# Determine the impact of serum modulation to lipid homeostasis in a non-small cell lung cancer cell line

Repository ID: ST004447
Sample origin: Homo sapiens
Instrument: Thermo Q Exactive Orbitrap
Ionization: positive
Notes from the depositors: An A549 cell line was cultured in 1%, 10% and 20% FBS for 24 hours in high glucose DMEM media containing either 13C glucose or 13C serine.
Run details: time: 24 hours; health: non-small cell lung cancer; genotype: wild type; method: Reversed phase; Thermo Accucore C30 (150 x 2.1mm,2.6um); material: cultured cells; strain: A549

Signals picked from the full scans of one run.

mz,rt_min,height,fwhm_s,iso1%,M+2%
678.541,17.64,6.3e5,10,-,-
559.424,17.64,2.3e5,57,-,-
829.551,17.64,2.0e5,10,-,-
886.620,17.64,1.6e5,6,-,-
1139.336,17.64,1.2e5,6,-,-
204.921,17.64,1.2e5,2,-,-
777.631,17.65,7.0e5,18,-,-
797.071,17.65,2.7e5,5,-,-
806.553,17.65,2.7e5,3,-,-
784.067,17.65,2.5e5,10,-,-
889.630,17.65,2.2e5,22,-,-
700.571,17.65,2.2e5,5,-,-
1141.347,17.65,2.1e5,10,-,-
267.171,17.65,2.0e5,5,-,-
1151.340,17.65,2.0e5,6,99,-
780.043,17.65,1.7e5,4,-,-
1162.337,17.65,1.6e5,5,172,-
810.076,17.65,1.1e5,3,-,-
774.278,17.66,1.1e6,6,35,-
824.635,17.66,6.9e5,10,83,36
820.522,17.66,5.1e5,11,-,-
796.261,17.66,3.5e5,6,53,-
818.426,17.66,2.3e5,5,-,-
773.065,17.66,2.0e5,7,-,-
816.532,17.66,1.3e5,5,-,-
745.494,17.67,4.6e5,5,-,-
1165.348,17.67,2.5e5,6,80,-
824.534,17.67,2.1e5,10,-,-
847.540,17.67,2.0e5,8,71,-
581.491,17.68,3.3e5,7,-,-
584.501,17.68,2.0e5,6,-,-
772.593,17.68,1.9e5,11,-,-
925.267,17.68,1.5e5,7,-,-
1136.330,17.68,1.5e5,6,-,-
1174.340,17.68,1.5e5,6,-,-
336.309,17.68,1.2e5,3,-,-
686.182,17.68,1.2e5,5,-,-
729.535,17.69,9.8e5,6,-,-
775.603,17.69,4.0e5,9,62,87
773.596,17.69,3.6e5,7,54,-
747.502,17.69,3.3e5,7,-,-
785.070,17.69,2.4e5,9,75,-
1150.837,17.69,1.8e5,3,-,-
825.597,17.69,1.7e5,3,-,-
848.627,17.70,2.1e5,14,-,-
372.099,17.70,1.6e5,6,-,-
1160.330,17.70,1.6e5,3,-,-
760.064,17.70,1.4e5,3,-,-
699.535,17.71,5.4e5,7,-,-
849.549,17.71,3.2e5,7,61,-
758.057,17.71,2.7e5,11,-,-
705.558,17.71,2.6e5,3,-,-
417.728,17.71,2.5e5,3,-,-
883.598,17.71,2.2e5,11,-,-
779.616,17.71,1.8e5,11,-,-
572.326,17.71,1.6e5,2,-,-
744.491,17.72,7.5e5,7,-,-
697.529,17.72,5.8e5,7,-,-
698.531,17.72,4.4e5,5,-,-
752.521,17.72,4.4e5,5,46,-
846.538,17.72,3.6e5,7,-,-
783.062,17.72,3.1e5,10,-,-
303.143,17.72,2.4e5,44,-,-
999.286,17.72,1.6e5,6,-,-
701.541,17.73,5.2e5,6,-,-
771.510,17.73,3.7e5,9,45,-
552.496,17.73,2.3e5,6,-,-
707.566,17.73,1.4e5,5,-,-
702.543,17.74,5.1e5,9,-,-
703.547,17.74,4.3e5,7,-,-
857.583,17.74,2.8e5,8,-,-
778.612,17.74,2.0e5,8,-,-
851.547,17.74,1.5e5,5,-,-
759.058,17.74,1.5e5,3,-,-
757.054,17.74,1.3e5,4,-,-
799.533,17.75,5.1e5,16,-,-
700.538,17.75,3.1e5,7,-,-
549.486,17.75,2.6e5,14,-,-
712.487,17.75,1.9e5,7,-,-
731.572,17.75,1.8e5,4,-,-
556.440,17.75,1.3e5,6,-,-
382.279,17.75,2.2e5,67,-,-
777.231,17.75,1.4e5,7,-,-
357.065,17.75,1.4e5,5,-,-
892.296,17.76,3.1e5,6,63,65
267.171,17.76,2.0e5,18,-,-
723.649,17.77,4.9e5,8,-,-
800.536,17.77,2.7e5,22,-,-
778.634,17.77,2.4e5,20,-,-
525.273,17.77,2.2e5,70,-,-
797.525,17.77,2.2e5,10,-,-
796.071,17.77,1.9e5,9,-,-
594.159,17.77,1.7e5,9,-,-
713.520,17.78,6.6e5,6,-,-
723.545,17.78,5.8e5,6,-,-
602.512,17.78,5.7e5,7,-,-
575.501,17.78,4.5e5,7,49,-
724.548,17.78,4.4e5,6,-,-
726.555,17.78,4.1e5,6,53,-
722.647,17.78,3.6e5,8,-,-
